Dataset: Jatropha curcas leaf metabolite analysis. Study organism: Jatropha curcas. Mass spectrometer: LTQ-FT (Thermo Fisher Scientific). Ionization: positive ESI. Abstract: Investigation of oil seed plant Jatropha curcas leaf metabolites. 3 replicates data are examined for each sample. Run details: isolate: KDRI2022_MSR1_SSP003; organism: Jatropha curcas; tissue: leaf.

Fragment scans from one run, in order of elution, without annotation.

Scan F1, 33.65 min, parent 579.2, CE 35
271.1(100%)
433.1(8%)

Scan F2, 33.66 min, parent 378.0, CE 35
310.0(100%)

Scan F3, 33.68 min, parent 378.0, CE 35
310.0(100%)

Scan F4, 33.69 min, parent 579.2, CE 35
271.1(100%)
433.0(9%)

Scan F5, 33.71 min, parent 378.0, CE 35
310.0(100%)

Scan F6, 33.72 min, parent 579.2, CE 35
271.1(100%)
367.3(3%)
433.1(8%)

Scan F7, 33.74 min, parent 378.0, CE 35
310.0(100%)

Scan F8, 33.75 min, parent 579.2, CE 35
271.1(100%)
367.2(6%)
433.1(9%)

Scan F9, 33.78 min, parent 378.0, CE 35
310.0(100%)

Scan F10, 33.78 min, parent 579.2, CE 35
271.1(100%)
367.2(6%)
433.0(9%)

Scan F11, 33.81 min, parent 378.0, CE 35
310.0(100%)

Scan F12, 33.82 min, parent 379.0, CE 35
310.0(30%)
311.0(100%)

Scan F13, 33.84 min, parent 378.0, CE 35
310.0(100%)

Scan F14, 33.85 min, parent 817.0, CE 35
242.1(7%)
244.1(5%)
344.1(7%)
346.0(17%)
348.0(9%)
438.0(29%)
439.2(14%)
440.0(100%)
441.0(15%)
442.0(49%)
455.7(3%)
457.6(17%)
459.4(8%)
534.0(16%)
536.1(8%)
619.1(6%)
621.1(4%)
722.7(3%)

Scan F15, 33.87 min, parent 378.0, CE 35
310.0(100%)

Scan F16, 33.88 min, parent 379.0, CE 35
310.0(30%)
311.0(100%)

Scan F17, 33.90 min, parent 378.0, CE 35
310.0(100%)

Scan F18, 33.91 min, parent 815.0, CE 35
242.1(9%)
342.0(3%)
343.9(16%)
346.1(15%)
438.0(79%)
439.2(14%)
440.0(100%)
455.5(10%)
457.0(8%)
457.6(10%)
532.0(10%)
533.8(19%)
617.1(6%)
619.0(7%)
720.8(3%)

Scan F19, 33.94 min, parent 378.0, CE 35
310.0(100%)

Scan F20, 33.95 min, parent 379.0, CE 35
310.1(35%)
311.0(100%)

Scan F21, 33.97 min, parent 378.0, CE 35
310.0(100%)

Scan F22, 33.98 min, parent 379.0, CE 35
310.0(30%)
310.9(100%)

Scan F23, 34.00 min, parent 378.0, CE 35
310.0(100%)

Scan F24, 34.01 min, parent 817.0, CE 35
242.1(9%)
244.1(5%)
344.0(7%)
346.0(17%)
348.0(7%)
438.0(28%)
439.1(16%)
440.0(100%)
441.0(18%)
442.0(42%)
455.6(5%)
456.9(5%)
457.6(12%)
459.6(5%)
534.0(15%)
536.0(9%)
618.4(5%)
619.2(7%)

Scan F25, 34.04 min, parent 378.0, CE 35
310.0(100%)

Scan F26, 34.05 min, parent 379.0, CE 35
310.0(29%)
311.0(100%)

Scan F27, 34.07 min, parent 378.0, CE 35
310.0(100%)

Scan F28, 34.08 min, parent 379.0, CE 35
310.0(32%)
310.9(100%)

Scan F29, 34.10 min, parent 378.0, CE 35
310.0(100%)

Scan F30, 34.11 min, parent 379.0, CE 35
310.1(39%)
311.0(100%)
